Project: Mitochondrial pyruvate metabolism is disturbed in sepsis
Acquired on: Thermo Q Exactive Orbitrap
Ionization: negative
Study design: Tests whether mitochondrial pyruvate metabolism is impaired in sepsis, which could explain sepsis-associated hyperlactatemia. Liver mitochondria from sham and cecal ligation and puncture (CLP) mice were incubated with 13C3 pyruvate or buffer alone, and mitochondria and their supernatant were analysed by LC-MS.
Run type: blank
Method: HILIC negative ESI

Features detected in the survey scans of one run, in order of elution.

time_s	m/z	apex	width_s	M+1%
1601	267.215	8.0e5	18	-
1601	350.195	4.1e5	93	-
1601	349.261	3.4e5	8	-
1601	301.201	3.3e5	7	-
1601	703.520	3.0e5	7	-
1602	208.134	3.0e6	26	-
1602	328.222	1.1e6	17	-
1602	630.468	5.4e5	11	-
1602	382.222	5.2e5	138	-
1602	340.247	4.4e5	14	-
1602	377.274	4.1e5	17	-
1602	257.194	3.9e5	11	-
1602	241.105	3.3e5	12	-
1602	355.258	4.2e6	47	-
1602	359.225	5.3e5	33	-
1602	225.149	3.6e5	12	-
1603	356.242	8.6e5	29	-
1603	270.134	3.1e5	6	-
1604	306.206	5.2e6	13	21
1604	347.232	5.7e5	50	-
1604	157.012	4.0e5	24	-
1604	73.030	2.8e6	233	-
1604	128.108	2.3e6	24	-
1604	200.165	1.9e6	27	-
1604	222.149	1.9e6	26	-
1604	317.198	1.7e6	18	-
1604	398.254	6.5e5	33	-
1604	595.506	5.2e5	15	-
1604	100.926	4.2e5	158	-
1604	508.375	4.0e5	15	-
1604	451.280	3.7e5	26	-
1604	209.067	3.3e5	3	-
1604	257.175	3.1e5	7	-
1605	266.212	4.8e6	19	-
1605	575.418	1.4e6	20	37
1605	409.269	1.1e6	15	-
1605	380.243	5.8e5	27	-
1605	301.220	4.2e5	19	-
1605	260.149	3.7e5	22	-
1605	436.281	3.4e5	11	-
1605	223.157	3.3e5	11	-
1605	299.204	1.1e6	68	-
1605	374.217	3.8e5	24	-
1606	394.293	6.2e5	17	-
1606	331.222	3.8e5	24	-
1606	384.241	5.7e5	6	-
1606	401.328	3.7e5	14	-
1606	193.123	3.5e5	6	-
1606	152.072	3.1e5	12	-
1607	335.232	3.3e5	11	-
1608	260.186	9.2e5	24	-
1608	174.113	7.3e5	149	-
1608	423.321	6.8e5	21	-
1608	271.202	5.3e5	16	-
1608	251.176	4.1e5	10	-
1608	229.163	3.2e5	22	-
1608	358.221	2.5e6	42	-
1608	356.206	2.3e6	18	-
1608	201.025	3.1e5	9	-
1609	342.299	4.2e6	24	26
1609	133.924	4.5e5	143	-
1609	425.264	4.4e5	131	-
1609	100.040	3.9e5	271	-
1609	209.067	3.5e5	10	-
1609	224.165	6.6e6	16	15
1610	313.212	1.8e6	26	-
1610	211.181	3.8e5	19	-
1610	171.150	3.5e5	10	-
1610	411.249	3.4e5	20	-
1610	326.232	8.1e6	25	18
1610	302.188	8.0e5	19	-
1610	352.211	6.1e5	104	-
1610	284.149	3.4e5	8	-
1610	511.375	3.3e5	8	-
1612	115.076	1.5e6	16	-
1612	439.280	4.2e5	145	-
1612	319.195	5.5e5	17	-
1613	379.222	6.3e5	19	-
1613	357.209	5.1e5	18	-
1613	525.354	4.4e5	30	-
1613	249.149	3.5e5	9	-
1613	401.264	3.2e5	3	-
1613	372.238	1.6e6	21	25
1613	350.193	3.2e5	5	-
1614	334.177	7.6e5	23	-
1614	209.166	4.5e5	42	-
1614	292.154	4.0e5	25	-
1614	86.061	3.6e5	6	-
1614	469.291	3.5e5	11	-
1614	314.215	3.2e5	13	-
1614	253.092	3.2e5	6	-
1614	130.087	3.1e5	11	-
1615	371.246	4.0e5	17	-
1615	102.932	3.7e5	96	-
1615	453.296	3.5e5	13	-
1615	226.108	3.4e5	4	-
1615	297.253	3.2e5	12	-
1615	194.082	3.1e5	11	-
1615	157.123	9.7e6	18	-
1615	295.238	1.4e6	40	-
